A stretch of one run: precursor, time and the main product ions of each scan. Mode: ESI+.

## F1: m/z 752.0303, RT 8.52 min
685.437/100 686.440/42 738.509/14 738.759/18 739.011/16
749.513/18 749.764/26 750.013/31 750.265/15 750.515/12

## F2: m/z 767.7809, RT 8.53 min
685.437/100 686.442/40 753.017/17 753.271/36 753.521/26
753.772/15 764.274/22 764.530/27 764.780/15 767.781/59

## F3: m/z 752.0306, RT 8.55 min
685.437/100 686.440/44 738.509/19 738.758/22 739.010/22
739.260/15 749.516/22 749.763/33 750.015/29 750.266/20

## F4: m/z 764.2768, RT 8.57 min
102.091/11 438.280/4 685.438/100 686.439/40 687.444/7
749.514/4 753.022/5 753.275/8 753.518/7 764.278/30

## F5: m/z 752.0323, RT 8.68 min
685.438/100 686.442/30 738.510/27 738.760/51 739.008/31
739.264/22 749.511/28 749.766/56 750.016/35 750.267/35

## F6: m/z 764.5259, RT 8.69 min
102.090/16 467.301/8 583.391/10 670.454/7 685.439/100
686.440/45 753.019/15 753.273/12 753.519/13 764.529/61

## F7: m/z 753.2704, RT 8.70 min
685.438/12 686.439/6 738.506/8 738.757/11 739.008/9
739.259/6 749.764/5 750.016/6 750.276/3 753.269/100

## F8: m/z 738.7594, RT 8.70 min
380.739/2 409.259/2 415.932/3 416.265/2 438.279/4
525.341/3 525.848/2 670.454/2 736.490/2 738.759/100

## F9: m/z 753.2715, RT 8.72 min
685.440/10 686.443/6 738.508/8 738.760/11 739.012/10
739.259/4 749.771/5 750.020/4 750.263/3 753.270/100

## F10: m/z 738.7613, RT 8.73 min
380.235/3 409.259/3 435.282/2 438.278/2 496.328/4
525.854/2 583.390/3 641.438/2 699.471/2 738.761/100

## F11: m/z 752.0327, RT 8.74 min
685.439/100 686.446/49 738.511/28 738.761/31 739.010/48
739.261/44 749.515/35 749.768/52 750.018/53 750.269/25

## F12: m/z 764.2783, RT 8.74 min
102.090/17 438.285/9 525.351/7 612.920/9 685.439/100
686.441/39 753.020/11 753.263/11 753.522/11 764.278/87

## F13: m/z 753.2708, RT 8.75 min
685.437/9 686.441/6 738.508/6 738.756/8 739.010/9
739.508/3 749.766/5 750.018/5 750.268/4 753.270/100

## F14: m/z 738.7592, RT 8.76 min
380.237/3 409.261/2 435.282/4 438.278/2 467.301/3
496.327/3 554.371/2 583.392/2 641.432/3 738.758/100

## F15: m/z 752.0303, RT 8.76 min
685.438/100 686.443/37 738.505/41 738.763/45 739.008/50
739.263/24 749.515/38 749.765/58 750.018/47 750.270/27

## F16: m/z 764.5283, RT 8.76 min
102.090/10 438.284/7 612.925/7 685.439/100 686.443/34
687.439/7 753.020/21 753.271/13 753.522/10 764.528/68

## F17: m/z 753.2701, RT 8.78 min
685.438/8 686.442/5 738.509/7 738.758/11 739.010/8
739.260/4 739.514/3 750.016/5 750.270/4 753.270/100

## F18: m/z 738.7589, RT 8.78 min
409.259/3 467.305/3 496.326/3 513.002/2 525.350/2
583.392/3 612.417/3 612.918/2 699.984/3 738.759/100

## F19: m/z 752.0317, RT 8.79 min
685.437/100 686.443/60 738.510/40 738.762/45 739.007/34
739.263/40 749.513/51 749.768/77 750.013/67 750.269/43

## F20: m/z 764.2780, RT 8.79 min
102.090/10 467.299/9 473.970/10 612.406/9 685.439/100
686.441/37 753.013/16 753.264/13 753.521/12 764.274/75

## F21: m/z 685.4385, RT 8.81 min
685.438/100

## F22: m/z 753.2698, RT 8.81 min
438.281/3 685.438/10 686.444/4 738.509/7 738.758/9
739.012/8 739.255/5 749.767/5 750.022/4 753.270/100

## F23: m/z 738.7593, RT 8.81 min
438.277/2 467.303/3 473.976/3 525.349/3 554.374/3
583.890/2 612.412/2 641.436/2 641.933/2 738.757/100

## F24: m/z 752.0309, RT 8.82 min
685.438/100 686.442/44 738.510/30 738.756/33 739.009/47
739.259/33 749.514/41 749.766/55 750.017/53 750.266/45

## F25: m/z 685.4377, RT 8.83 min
685.437/100

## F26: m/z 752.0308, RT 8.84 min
685.437/100 686.437/60 738.505/42 738.759/64 739.011/56
739.258/37 749.511/40 749.766/65 750.017/40 750.264/41

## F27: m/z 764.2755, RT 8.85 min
102.091/23 435.280/9 438.279/14 641.433/12 685.436/100
686.441/32 753.016/15 753.270/14 753.518/12 764.275/98

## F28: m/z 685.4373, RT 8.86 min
685.437/100

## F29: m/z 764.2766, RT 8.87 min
102.090/18 435.277/9 554.367/10 612.414/10 685.436/100
686.441/34 753.014/10 753.268/21 753.518/9 764.277/91

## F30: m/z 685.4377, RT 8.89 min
519.260/1 685.437/100

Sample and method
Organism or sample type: Paenibacillus
Instrument: impact HD
Medium: BHI
Material: bacterial culture extract
Treatment: coffee extract
Time: 96 h
Project: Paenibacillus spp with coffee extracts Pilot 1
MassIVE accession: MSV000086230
